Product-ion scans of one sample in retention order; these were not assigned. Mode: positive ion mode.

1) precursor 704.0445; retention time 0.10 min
**big peaks** 644.011
**mid-size peaks** 645.017
**small peaks** 641.004

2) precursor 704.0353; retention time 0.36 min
**big peaks** 644.013
**mid-size peaks** 645.009
**small peaks** 602.027

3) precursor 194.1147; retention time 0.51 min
**big peaks** 194.116
**mid-size peaks** 135.042, 162.000, 170.975
**small peaks** 125.964, 177.063, 177.085, 180.968

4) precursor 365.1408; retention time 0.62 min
**big peaks** 365.139
**mid-size peaks** 243.093
**small peaks** 149.051, 195.113, 343.890

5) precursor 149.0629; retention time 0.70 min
**big peaks** 105.029, 128.021, 131.999

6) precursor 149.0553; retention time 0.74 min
**big peaks** 149.057
**mid-size peaks** 104.979, 105.026
**small peaks** 121.024, 133.976

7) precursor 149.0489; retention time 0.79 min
**big peaks** 105.031, 120.028
**mid-size peaks** 139.049

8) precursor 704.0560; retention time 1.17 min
**big peaks** 644.013
**mid-size peaks** 645.010
**small peaks** 622.025

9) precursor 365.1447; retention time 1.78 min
**big peaks** 163.071, 212.905, 222.955, 236.016, 244.094, 245.939, 277.147, 287.004, 309.016, 354.919

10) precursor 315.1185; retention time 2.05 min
**big peaks** 149.057
**mid-size peaks** 150.062, 291.897
**small peaks** 105.009, 105.031, 187.021, 275.070, 280.903, 289.991, 308.935

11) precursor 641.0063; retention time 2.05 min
**big peaks** 602.025, 640.999
**mid-size peaks** 176.987, 494.327, 502.815, 539.782, 563.856, 576.969, 601.015, 629.710

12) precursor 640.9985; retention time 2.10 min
**big peaks** 511.827, 514.469, 524.892, 563.010, 602.019, 603.022
**mid-size peaks** 326.034, 337.103, 487.566, 594.001

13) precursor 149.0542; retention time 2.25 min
**big peaks** 149.055
**small peaks** 124.985, 129.947, 132.056

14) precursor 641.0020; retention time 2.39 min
**big peaks** 641.000
**mid-size peaks** 228.911, 299.058, 409.054, 450.807, 451.004, 499.802, 502.764, 561.099, 602.005

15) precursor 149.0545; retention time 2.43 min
**big peaks** 149.056
**small peaks** 78.991, 88.983, 97.986, 98.988, 105.023, 132.003

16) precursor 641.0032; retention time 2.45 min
**big peaks** 602.028, 641.007
**mid-size peaks** 311.013, 358.856, 393.948, 396.967, 446.458, 498.818, 528.437, 622.023

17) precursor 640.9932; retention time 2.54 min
**big peaks** 602.019, 641.000
**mid-size peaks** 343.825, 478.012, 478.943, 500.409, 536.893, 540.014, 596.938, 603.039

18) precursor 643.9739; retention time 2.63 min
**big peaks** 602.029, 641.000
**mid-size peaks** 83.015, 287.945, 319.005, 447.329, 479.132, 538.831, 553.303, 602.643

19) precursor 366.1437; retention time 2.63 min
**big peaks** 366.140
**mid-size peaks** 172.074, 183.942, 199.146, 224.921, 289.995, 299.041, 310.975, 355.394, 357.898

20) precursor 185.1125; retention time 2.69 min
**big peaks** 185.111
**mid-size peaks** 145.102, 163.940, 179.955, 181.011
**small peaks** 98.961, 144.077, 167.054, 181.946, 181.977

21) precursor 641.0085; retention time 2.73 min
**big peaks** 230.015, 236.094, 337.997, 364.892, 395.890, 494.886, 520.299, 527.001, 529.833, 602.028

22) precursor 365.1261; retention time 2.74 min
**big peaks** 115.074, 216.988, 228.869, 262.918, 297.896, 307.856, 324.897, 341.855

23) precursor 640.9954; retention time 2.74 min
**big peaks** 602.022, 641.003
**mid-size peaks** 306.943, 319.143, 469.047, 483.873, 542.002, 550.945, 562.011, 638.052

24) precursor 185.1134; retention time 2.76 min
**big peaks** 185.113
**mid-size peaks** 84.955, 135.942
**small peaks** 91.942, 107.055, 141.955, 144.988, 162.002, 181.119, 181.953

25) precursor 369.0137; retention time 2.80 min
**big peaks** 197.029, 207.949, 232.916, 290.990, 315.893, 320.022, 329.203, 346.958, 349.008, 360.018

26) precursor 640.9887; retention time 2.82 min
**big peaks** 82.071, 83.022, 451.918, 461.168, 467.756, 475.416, 476.986, 520.835, 602.024, 622.030

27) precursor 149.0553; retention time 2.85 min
**big peaks** 149.058
**small peaks** 105.029, 119.048, 130.004, 131.008, 131.931, 131.972, 132.016, 137.033

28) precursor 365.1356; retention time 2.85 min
**big peaks** 365.135
**mid-size peaks** 170.939
**small peaks** 118.992, 163.000, 176.964, 213.888, 214.916, 223.076, 291.948, 320.975

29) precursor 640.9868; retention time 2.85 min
**big peaks** 602.026, 603.029
**mid-size peaks** 434.907, 493.890, 528.390, 532.197, 541.197, 554.729, 555.032, 560.781

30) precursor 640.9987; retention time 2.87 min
**big peaks** 641.000
**mid-size peaks** 350.914, 359.025, 442.966, 448.337, 526.870, 536.896, 602.018, 622.846, 634.323

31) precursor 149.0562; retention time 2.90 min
**big peaks** 149.057
**mid-size peaks** 132.000
**small peaks** 88.071, 105.032, 108.978

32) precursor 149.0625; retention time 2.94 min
**big peaks** 105.026, 130.008
**mid-size peaks** 139.987, 146.025

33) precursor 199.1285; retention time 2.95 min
**big peaks** 199.129
**mid-size peaks** 174.973
**small peaks** 115.951, 119.951, 135.912, 140.072, 158.060, 161.061, 163.111, 177.022

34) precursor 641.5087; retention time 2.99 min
**big peaks** 263.997, 433.988, 602.012
**mid-size peaks** 337.104, 420.138, 538.426, 538.802, 551.515, 582.065, 603.050

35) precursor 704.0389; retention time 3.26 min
**big peaks** 644.012
**mid-size peaks** 204.068, 645.013
**small peaks** 646.020

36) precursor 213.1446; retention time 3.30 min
**big peaks** 213.144
**small peaks** 123.075, 125.987, 136.919, 144.000, 146.951, 149.940, 166.994, 186.925, 200.101

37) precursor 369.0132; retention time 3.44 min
**big peaks** 175.133, 247.943, 285.989, 338.016, 349.005, 357.002, 367.140, 367.175
**mid-size peaks** 308.685, 312.985

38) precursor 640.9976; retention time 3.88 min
**big peaks** 191.993, 310.903, 337.109, 338.880, 361.940, 374.020, 413.018, 457.026, 603.044, 638.022

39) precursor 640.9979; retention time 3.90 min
**big peaks** 116.064, 242.993, 407.056, 513.022, 529.923, 533.989, 580.521, 602.025, 603.014, 624.974

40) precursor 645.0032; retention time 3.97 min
**big peaks** 239.869, 335.052, 457.023, 540.963, 544.904, 582.969, 603.014, 619.031, 623.835, 639.243

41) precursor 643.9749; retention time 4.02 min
**big peaks** 167.957, 331.962, 413.165, 516.215, 527.252, 554.335, 585.583, 602.023, 624.918, 641.015

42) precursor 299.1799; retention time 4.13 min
**big peaks** 299.180
**small peaks** 83.079, 177.162, 237.149, 250.093, 256.115, 256.979, 280.237, 281.929, 297.234

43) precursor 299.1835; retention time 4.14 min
**big peaks** 299.183
**small peaks** 111.111, 192.997, 232.987, 253.178, 255.117, 257.052, 276.935, 286.019

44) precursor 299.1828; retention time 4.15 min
**big peaks** 299.185
**mid-size peaks** 253.177
**small peaks** 82.940, 203.901, 230.953, 239.859, 241.124, 246.117, 252.195, 279.228

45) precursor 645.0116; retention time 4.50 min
**big peaks** 164.917, 538.932, 544.024, 645.009
**mid-size peaks** 240.170, 365.147, 409.306, 509.158, 600.234, 608.250

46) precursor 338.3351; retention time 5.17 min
**big peaks** 82.939, 113.957, 157.099, 295.026, 302.800, 310.900

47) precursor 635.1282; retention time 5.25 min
**big peaks** 635.136
**mid-size peaks** 633.450
**small peaks** 137.005, 189.170, 293.928, 327.133, 427.063, 448.227, 633.131, 633.616

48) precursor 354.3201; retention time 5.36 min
**big peaks** 313.293, 331.301, 354.316
**mid-size peaks** 75.020, 77.001, 95.012, 131.085, 147.081, 332.308
**small peaks** 241.174

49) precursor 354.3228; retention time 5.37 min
**big peaks** 331.304
**mid-size peaks** 123.116, 127.089, 147.090, 313.292, 314.297, 332.311, 349.315, 354.319
**small peaks** 245.228

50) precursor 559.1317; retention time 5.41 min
**big peaks** 559.131
**small peaks** 225.059, 299.077, 301.064, 357.067, 358.068, 371.102, 372.105, 373.098, 374.101

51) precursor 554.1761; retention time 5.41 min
**big peaks** 223.061, 355.071, 371.102, 372.101
**mid-size peaks** 224.059, 225.042, 285.009, 299.065, 356.071, 373.102

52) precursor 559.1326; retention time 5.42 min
**big peaks** 559.131
**small peaks** 225.058, 301.063, 356.070, 357.069, 358.068, 371.107, 372.088, 373.100, 374.100

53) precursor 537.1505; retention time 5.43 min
**big peaks** 223.063, 285.012, 355.068, 371.102
**mid-size peaks** 225.046, 299.055, 356.072, 357.065, 372.105, 373.096

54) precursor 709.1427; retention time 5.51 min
**big peaks** 709.150
**mid-size peaks** 524.912
**small peaks** 331.309, 349.040, 355.059, 446.213, 462.762, 524.419, 676.515, 707.172

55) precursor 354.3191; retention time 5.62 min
**big peaks** 331.301, 354.318
**mid-size peaks** 85.097, 97.097, 131.084, 147.086, 332.306
**small peaks** 77.997, 162.904, 267.249

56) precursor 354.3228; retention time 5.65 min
**big peaks** 331.304
**mid-size peaks** 77.000, 101.036, 113.075, 117.068, 131.085, 313.297, 314.301, 332.305, 354.319

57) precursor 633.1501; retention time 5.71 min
**big peaks** 633.151
**small peaks** 287.012, 355.098, 357.067, 371.102, 372.103, 373.101, 374.105, 446.119, 447.118

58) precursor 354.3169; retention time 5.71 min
**big peaks** 313.294, 314.294, 331.302, 354.316
**mid-size peaks** 75.019, 76.999, 131.086, 332.307, 333.302, 349.311

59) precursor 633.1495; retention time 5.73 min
**big peaks** 633.150
**small peaks** 223.064, 355.070, 356.072, 357.069, 371.105, 372.095, 373.098, 374.099, 447.119

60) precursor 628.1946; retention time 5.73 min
**big peaks** 223.062, 355.070, 371.103, 372.101
**mid-size peaks** 285.011, 297.086, 356.071, 357.067, 373.099, 445.117

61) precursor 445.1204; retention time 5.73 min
**big peaks** 359.031, 429.088
**mid-size peaks** 91.053, 209.016, 225.044, 360.030, 361.030, 430.113, 431.099
**small peaks** 385.780

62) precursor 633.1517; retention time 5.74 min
**big peaks** 633.150
**mid-size peaks** 373.101
**small peaks** 225.061, 355.072, 357.063, 358.070, 371.105, 372.102, 374.104, 447.118

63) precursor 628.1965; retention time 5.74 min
**big peaks** 223.064, 285.012, 355.071, 371.102, 372.102
**mid-size peaks** 299.060, 356.071, 357.068, 373.104, 625.041

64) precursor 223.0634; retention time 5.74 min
**big peaks** 125.962, 141.930, 151.957, 161.962, 169.951, 175.945, 182.956, 192.997, 200.969, 223.066

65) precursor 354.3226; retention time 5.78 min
**big peaks** 331.302, 354.319
**mid-size peaks** 95.010, 295.293, 313.291, 332.307, 349.313
**small peaks** 107.047, 129.069, 147.082

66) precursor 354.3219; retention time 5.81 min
**big peaks** 313.290, 331.302
**mid-size peaks** 131.088, 145.102, 147.082, 295.166, 331.666, 332.312, 351.840, 354.318

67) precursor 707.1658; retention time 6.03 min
**big peaks** 707.166
**small peaks** 223.062, 299.074, 356.060, 357.068, 371.099, 372.104, 373.100, 447.090, 447.123

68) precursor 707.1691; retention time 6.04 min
**big peaks** 707.166
**mid-size peaks** 357.069, 373.101
**small peaks** 223.060, 355.070, 356.070, 371.106, 372.106, 431.084, 447.123

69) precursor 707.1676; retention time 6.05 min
**big peaks** 707.169
**mid-size peaks** 371.101
**small peaks** 223.065, 356.074, 357.064, 372.102, 373.095, 374.103, 431.085, 447.119

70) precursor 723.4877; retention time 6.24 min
**big peaks** 551.328, 607.396, 663.456, 664.459, 685.435
**mid-size peaks** 321.122, 495.268, 608.395, 665.457, 686.442

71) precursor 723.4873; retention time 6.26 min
**big peaks** 607.388, 663.454, 664.453
**mid-size peaks** 439.200, 495.269, 551.330, 608.397, 665.465, 685.435, 686.438

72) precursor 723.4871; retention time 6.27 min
**big peaks** 663.452, 664.454
**mid-size peaks** 495.265, 551.330, 607.388, 608.401, 685.433
**small peaks** 552.333, 665.460, 686.443

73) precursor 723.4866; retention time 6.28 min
**big peaks** 663.454, 664.457
**mid-size peaks** 495.266, 551.330, 607.391, 608.399, 685.434
**small peaks** 439.205, 552.330, 665.460

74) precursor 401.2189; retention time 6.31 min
**big peaks** 352.678
**mid-size peaks** 353.176, 353.677, 354.181, 354.678, 379.004, 390.709
**small peaks** 377.007, 387.009, 399.306

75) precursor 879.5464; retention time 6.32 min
**big peaks** 217.103
**mid-size peaks** 215.088, 218.108
**small peaks** 365.142, 433.287, 531.081, 691.214

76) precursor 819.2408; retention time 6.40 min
**big peaks** 299.060, 355.068, 371.101, 372.101, 429.089, 445.125, 503.113
**mid-size peaks** 285.006, 297.083, 359.031

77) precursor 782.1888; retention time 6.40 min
**big peaks** 782.185
**mid-size peaks** 223.064, 299.086, 355.071, 356.070, 357.062, 371.104, 372.101, 445.113, 447.121

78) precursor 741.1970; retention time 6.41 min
**big peaks** 239.093, 299.063, 429.093, 503.109
**mid-size peaks** 167.054, 355.072, 359.030, 415.039, 431.093, 504.104

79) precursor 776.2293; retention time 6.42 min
**big peaks** 355.069, 371.103, 445.117
**mid-size peaks** 223.061, 299.065, 356.071, 359.030, 372.100, 373.097, 446.117

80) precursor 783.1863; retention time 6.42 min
**big peaks** 781.183
**mid-size peaks** 299.063, 337.097, 357.072, 358.071, 359.043, 374.088, 447.115, 663.458, 783.188

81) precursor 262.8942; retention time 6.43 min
**big peaks** 261.131
**small peaks** 233.900, 235.894

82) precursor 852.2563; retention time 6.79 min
**big peaks** 355.071, 359.030, 371.099, 373.102, 445.122
**mid-size peaks** 297.083, 299.062, 429.090, 430.081, 431.079

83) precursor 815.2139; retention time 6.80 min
**big peaks** 239.095, 299.065, 355.071, 356.073
**mid-size peaks** 225.043, 300.061, 357.070, 373.079, 415.044, 429.091

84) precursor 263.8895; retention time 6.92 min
**big peaks** 262.134
**mid-size peaks** 234.893, 252.909
**small peaks** 117.957, 191.885, 207.845, 231.077, 243.907, 258.882, 262.172

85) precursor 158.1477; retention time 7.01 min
**big peaks** 102.088, 115.961
**mid-size peaks** 133.971, 144.969, 148.960

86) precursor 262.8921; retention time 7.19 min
**big peaks** 261.130
**small peaks** 233.902, 238.878

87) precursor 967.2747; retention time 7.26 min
**big peaks** 355.070, 359.031, 371.099, 372.103, 373.095, 429.085, 445.120
**mid-size peaks** 299.061, 356.072, 446.120

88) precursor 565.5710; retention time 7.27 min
**big peaks** 299.304, 310.312, 565.573
**mid-size peaks** 281.293, 282.280, 283.286, 309.326, 311.315, 327.340, 523.034

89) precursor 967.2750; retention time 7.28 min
**big peaks** 355.069, 371.101, 372.100, 429.088, 445.116
**mid-size peaks** 356.074, 359.030, 373.098, 430.089, 431.085

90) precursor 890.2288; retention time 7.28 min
**big peaks** 299.061, 355.073, 429.088
**mid-size peaks** 239.090, 266.996, 301.059, 356.072, 359.029, 430.089, 431.079

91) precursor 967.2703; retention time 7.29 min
**big peaks** 355.069, 371.101, 429.089
**mid-size peaks** 239.091, 299.056, 356.076, 359.028, 372.101, 430.090, 445.117

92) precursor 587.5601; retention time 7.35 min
**big peaks** 587.551
**mid-size peaks** 558.011, 586.051
**small peaks** 185.090, 217.022, 270.930, 309.231, 393.961, 545.962, 559.044

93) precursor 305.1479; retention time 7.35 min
**big peaks** 234.895, 252.901, 280.899, 282.895, 300.906, 303.145
**mid-size peaks** 81.064, 212.876, 254.969, 262.894

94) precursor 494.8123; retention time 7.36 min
**big peaks** 381.802, 489.808
**mid-size peaks** 318.793, 330.812, 336.810, 426.800, 467.838, 471.801, 487.818, 490.814

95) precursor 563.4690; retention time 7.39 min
**big peaks** 282.280, 310.312
**mid-size peaks** 209.114, 237.111, 283.285, 293.178, 299.308, 309.326, 507.410, 563.465

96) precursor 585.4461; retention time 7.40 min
**big peaks** 558.015, 585.443
**mid-size peaks** 206.967, 230.924, 278.856, 280.902, 329.965, 423.998, 455.976, 512.730

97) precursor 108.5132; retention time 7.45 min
**big peaks** 87.998, 97.004, 101.006

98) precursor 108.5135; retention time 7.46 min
**big peaks** 87.001, 97.005
**mid-size peaks** 81.038, 106.006

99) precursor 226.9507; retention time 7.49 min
**big peaks** 90.971, 158.964
**mid-size peaks** 143.958, 161.963
**small peaks** 108.981, 150.954, 179.955, 179.981, 202.971, 209.112

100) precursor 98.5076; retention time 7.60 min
**big peaks** 86.998, 96.005
**mid-size peaks** 89.931, 90.941, 97.004
**small peaks** 81.949, 87.044, 87.997, 96.045

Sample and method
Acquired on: maXis
Run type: blank
Title: DrugMetabolism
Repository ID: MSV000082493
